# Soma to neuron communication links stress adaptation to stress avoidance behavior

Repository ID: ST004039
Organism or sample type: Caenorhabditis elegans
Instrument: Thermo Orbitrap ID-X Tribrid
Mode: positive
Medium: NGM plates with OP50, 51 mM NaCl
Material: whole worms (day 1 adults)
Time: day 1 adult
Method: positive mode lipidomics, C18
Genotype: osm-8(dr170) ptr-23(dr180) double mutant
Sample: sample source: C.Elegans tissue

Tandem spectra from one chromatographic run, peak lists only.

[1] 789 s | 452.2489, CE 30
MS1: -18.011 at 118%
(429.1562 | 82)
(239.1497 | 98)
(133.0850 | 100)
(91.9553 | 81)
(67.0725 | 74)

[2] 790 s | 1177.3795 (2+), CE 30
(808.5933 | 18)
(786.6047 | 12)
(782.5718 | 16)
(749.5037 | 16)
(504.3391 | 11)
(184.0733 | 100)

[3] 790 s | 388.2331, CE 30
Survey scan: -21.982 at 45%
(207.3497 | 85)
(144.9724 | 100)
(116.6721 | 90)
(99.7120 | 80)
(98.1170 | 96)
(73.8876 | 80)
(73.1873 | 90)
(70.1821 | 93)

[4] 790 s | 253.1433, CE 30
(137.3239 | 93)
(135.0677 | 100)
(129.4205 | 88)
(101.9027 | 96)
(81.9415 | 97)

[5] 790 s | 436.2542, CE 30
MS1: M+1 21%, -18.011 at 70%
(201.1368 | 50)
(194.9331 | 44)
(149.0233 | 100)
(67.1407 | 48)

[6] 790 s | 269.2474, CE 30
(131.2701 | 100)
(117.2656 | 83)
(115.8945 | 97)
(109.6021 | 83)
(85.5079 | 83)

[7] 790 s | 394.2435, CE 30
(356.4851 | 91)
(280.1312 | 83)
(260.0311 | 92)
(139.2927 | 79)
(109.8575 | 70)
(70.7190 | 100)
(67.2786 | 80)
(53.7470 | 86)

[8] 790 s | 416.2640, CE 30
(321.5256 | 98)
(286.6649 | 89)
(150.7993 | 97)
(68.8716 | 90)
(57.7353 | 100)
(53.0731 | 99)

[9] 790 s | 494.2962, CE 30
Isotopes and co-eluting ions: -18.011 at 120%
(392.3201 | 94)
(124.9316 | 90)
(100.1090 | 88)
(70.0726 | 100)

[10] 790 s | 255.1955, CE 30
(116.4260 | 94)
(95.0865 | 87)
(71.4995 | 97)
(54.6033 | 100)

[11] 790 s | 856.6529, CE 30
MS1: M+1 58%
(798.5949 | 12)
(462.7855 | 10)
(301.2014 | 10)
(184.0732 | 100)

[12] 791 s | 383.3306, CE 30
(383.3320 | 100)
(130.6923 | 21)
(128.6712 | 20)
(126.0228 | 21)

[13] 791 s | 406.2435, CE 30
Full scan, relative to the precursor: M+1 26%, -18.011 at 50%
(317.4835 | 94)
(251.7693 | 100)
(97.2520 | 100)

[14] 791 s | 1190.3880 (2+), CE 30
(876.4426 | 6)
(809.5849 | 11)
(808.5814 | 34)
(786.6002 | 11)
(750.5100 | 10)
(749.5088 | 21)
(651.3657 | 5)
(626.5204 | 5)
(625.5199 | 18)
(505.3479 | 7)
(504.3412 | 26)
(184.0732 | 100)
(166.4926 | 5)

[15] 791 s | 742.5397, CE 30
(601.5187 | 100)
(363.5009 | 20)
(228.2983 | 24)
(161.6855 | 22)
(109.1777 | 20)
(81.0696 | 20)
(80.0189 | 20)

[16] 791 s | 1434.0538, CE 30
(1252.6753 | 78)
(839.6379 | 70)
(792.9371 | 73)
(590.5234 | 96)
(567.5427 | 74)
(188.7738 | 73)
(184.0740 | 100)

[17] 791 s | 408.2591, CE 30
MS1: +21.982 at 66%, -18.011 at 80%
(273.7630 | 84)
(138.7904 | 81)
(108.8256 | 91)
(95.7805 | 85)
(72.1815 | 100)

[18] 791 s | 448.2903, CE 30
(320.4380 | 81)
(155.4898 | 97)
(88.1120 | 100)
(79.9651 | 82)
(69.2790 | 78)
(68.5571 | 79)
(53.2387 | 76)

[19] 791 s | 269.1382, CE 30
(260.9988 | 87)
(111.0946 | 98)
(96.9188 | 100)
(54.9311 | 97)

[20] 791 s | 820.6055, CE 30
(761.5102 | 27)
(637.5143 | 100)
(615.5338 | 12)
(605.5540 | 23)
(184.0732 | 54)
(146.9814 | 94)
(139.0525 | 8)
(136.0333 | 10)
(118.9519 | 8)
(91.1069 | 8)
(86.0963 | 22)

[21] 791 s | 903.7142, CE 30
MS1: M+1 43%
(787.5984 | 6)
(505.3452 | 7)
(504.3476 | 13)
(323.0838 | 5)
(302.0085 | 8)
(300.0079 | 5)
(185.0773 | 11)
(184.0729 | 100)

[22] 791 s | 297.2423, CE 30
(91.5856 | 83)
(82.6224 | 94)
(78.2764 | 91)
(75.8249 | 93)
(63.9415 | 89)
(60.2140 | 100)
(59.6937 | 91)

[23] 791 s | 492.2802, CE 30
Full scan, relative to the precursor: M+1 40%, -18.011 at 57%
(201.8271 | 91)
(187.2854 | 89)
(60.8335 | 100)
(55.2039 | 84)

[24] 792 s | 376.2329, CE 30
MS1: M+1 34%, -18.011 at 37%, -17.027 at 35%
(364.3986 | 74)
(109.1012 | 67)
(99.0434 | 100)
(90.9721 | 65)

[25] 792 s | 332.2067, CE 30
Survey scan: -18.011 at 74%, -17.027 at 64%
(222.9714 | 86)
(215.0820 | 86)
(113.0596 | 100)
(81.9353 | 77)
(58.9125 | 84)

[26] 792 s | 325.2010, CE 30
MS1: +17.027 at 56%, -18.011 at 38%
(323.4166 | 89)
(232.1566 | 92)
(202.4487 | 80)
(70.0896 | 100)

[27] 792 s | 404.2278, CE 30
(244.8008 | 89)
(240.4139 | 99)
(193.3778 | 82)
(163.3849 | 100)
(152.8096 | 94)
(52.8958 | 91)

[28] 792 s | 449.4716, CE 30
(164.1675 | 77)
(109.1405 | 73)
(109.1010 | 91)
(88.1118 | 100)

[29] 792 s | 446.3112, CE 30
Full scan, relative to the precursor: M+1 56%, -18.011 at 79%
(276.9550 | 64)
(269.1262 | 66)
(103.4563 | 57)
(88.1118 | 100)
(75.5796 | 53)
(51.6382 | 56)

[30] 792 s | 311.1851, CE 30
(230.0128 | 80)
(209.7142 | 100)

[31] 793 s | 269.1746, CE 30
(115.8033 | 100)
(73.1573 | 68)

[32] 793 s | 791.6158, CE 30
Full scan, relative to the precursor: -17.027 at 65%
(699.6969 | 10)
(404.2462 | 11)
(186.0778 | 48)
(185.0769 | 36)
(184.0732 | 100)
(101.9973 | 11)

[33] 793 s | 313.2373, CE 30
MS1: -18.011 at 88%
(234.5499 | 100)
(156.7435 | 99)
(109.1006 | 98)
(96.5522 | 92)
(60.2070 | 95)

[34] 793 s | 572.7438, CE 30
(193.4769 | 100)
(176.1335 | 93)
(78.3844 | 93)
(73.2558 | 92)

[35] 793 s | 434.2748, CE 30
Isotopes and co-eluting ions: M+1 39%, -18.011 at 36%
(318.9422 | 89)
(208.1696 | 82)
(175.7392 | 89)
(109.0646 | 100)

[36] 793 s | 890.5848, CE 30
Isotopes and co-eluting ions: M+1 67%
(808.5891 | 95)
(749.5110 | 76)
(625.5178 | 100)
(603.5305 | 33)
(601.6946 | 25)
(458.3556 | 27)
(338.2971 | 26)
(184.0728 | 57)
(146.9820 | 97)
(96.8665 | 25)

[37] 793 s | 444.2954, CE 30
(371.9952 | 100)
(245.9612 | 91)
(216.0200 | 83)
(96.6355 | 76)

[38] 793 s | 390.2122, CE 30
(316.0536 | 15)
(149.0229 | 100)
(88.1119 | 21)
(71.0853 | 21)

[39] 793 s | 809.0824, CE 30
(750.5117 | 11)
(749.5085 | 28)
(626.5200 | 23)
(625.5161 | 56)
(604.5386 | 9)
(603.5345 | 24)
(467.2540 | 5)
(265.2526 | 3)
(184.0736 | 2)
(146.9816 | 100)
(109.1008 | 2)
(95.0851 | 3)
(86.0963 | 21)

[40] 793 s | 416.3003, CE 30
(319.0362 | 100)
(130.7203 | 95)
(106.1722 | 95)
(102.9286 | 84)
(102.9189 | 80)

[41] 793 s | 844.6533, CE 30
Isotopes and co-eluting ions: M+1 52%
(786.5983 | 7)
(184.0732 | 100)

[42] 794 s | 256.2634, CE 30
(256.2631 | 100)
(184.6104 | 19)
(114.3300 | 17)
(101.8883 | 21)
(53.3880 | 23)

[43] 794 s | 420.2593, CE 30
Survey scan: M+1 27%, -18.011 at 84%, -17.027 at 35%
(281.8004 | 100)
(258.0332 | 90)
(235.0561 | 79)
(86.9163 | 78)

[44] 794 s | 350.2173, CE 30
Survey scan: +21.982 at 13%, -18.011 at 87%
(305.3793 | 97)
(282.5032 | 98)
(148.5227 | 100)
(109.2367 | 93)
(95.2635 | 90)
(61.3334 | 97)
(56.6020 | 92)
(52.7381 | 95)

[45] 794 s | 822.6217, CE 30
(605.5466 | 6)
(184.0731 | 100)
(86.0962 | 5)

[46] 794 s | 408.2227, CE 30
(309.1333 | 100)
(307.6642 | 81)
(104.2318 | 75)
(70.3347 | 79)
(52.7622 | 72)

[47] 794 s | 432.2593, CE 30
(343.0739 | 38)
(338.7793 | 45)
(290.8951 | 37)
(149.8595 | 42)
(88.1117 | 100)
(86.9096 | 37)

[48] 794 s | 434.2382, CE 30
(311.9232 | 100)
(171.4722 | 70)
(125.0050 | 74)
(82.7842 | 72)

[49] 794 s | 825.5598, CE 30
(185.0767 | 10)
(184.0732 | 100)
(124.9998 | 2)

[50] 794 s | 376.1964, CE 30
(220.5332 | 100)
(98.2313 | 88)
(88.1117 | 100)
(61.4414 | 89)

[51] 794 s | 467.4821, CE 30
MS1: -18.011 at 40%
(427.0755 | 93)
(268.8392 | 93)
(232.1558 | 100)
(72.8181 | 76)
(64.2373 | 79)
(60.6548 | 98)
(58.3581 | 92)

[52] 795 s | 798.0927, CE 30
(184.0732 | 100)
(86.0963 | 3)

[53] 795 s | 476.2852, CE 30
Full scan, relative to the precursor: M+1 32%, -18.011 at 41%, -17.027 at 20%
(451.2249 | 80)
(430.3866 | 74)
(385.4774 | 94)
(247.5979 | 100)
(229.1983 | 73)
(164.3844 | 65)
(150.3076 | 72)
(70.8118 | 72)
(65.3079 | 81)

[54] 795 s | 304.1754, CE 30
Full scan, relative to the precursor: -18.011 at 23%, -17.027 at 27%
(225.1956 | 78)
(182.8904 | 79)
(168.9327 | 77)
(160.9019 | 83)
(158.8680 | 69)
(156.1018 | 75)
(152.8424 | 85)
(146.9188 | 75)
(123.9338 | 83)
(113.9222 | 90)
(110.0022 | 84)
(89.0950 | 87)
(86.9591 | 80)
(86.9521 | 91)
(85.0345 | 73)
(83.0685 | 100)
(82.9007 | 81)
(80.0232 | 73)
(73.0500 | 83)
(66.0963 | 80)
(54.9498 | 82)
(54.0075 | 75)

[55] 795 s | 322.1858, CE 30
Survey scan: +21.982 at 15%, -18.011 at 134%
(302.9996 | 100)
(242.8201 | 94)
(235.7717 | 91)
(150.8417 | 89)
(116.0629 | 95)
(103.0417 | 88)
(57.0335 | 87)

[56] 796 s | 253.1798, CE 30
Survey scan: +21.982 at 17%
(165.2361 | 100)
(113.1169 | 88)
(81.2345 | 88)
(80.3422 | 80)
(65.3289 | 89)

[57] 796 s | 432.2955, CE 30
(406.7440 | 39)
(346.0054 | 36)
(198.0816 | 41)
(88.1118 | 100)

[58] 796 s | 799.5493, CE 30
(185.0766 | 9)
(184.0733 | 100)
(124.9997 | 2)
(86.0963 | 3)

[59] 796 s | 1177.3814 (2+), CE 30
(808.5749 | 14)
(715.1152 | 17)
(427.0874 | 16)
(314.0020 | 14)
(233.6281 | 16)
(184.0732 | 100)
(167.4257 | 15)

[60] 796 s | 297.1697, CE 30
(139.1447 | 96)
(93.0173 | 92)
(83.5133 | 100)
(76.6187 | 87)
(67.5117 | 99)
(63.8545 | 100)
(61.2528 | 90)
(53.6160 | 97)
(50.5039 | 99)
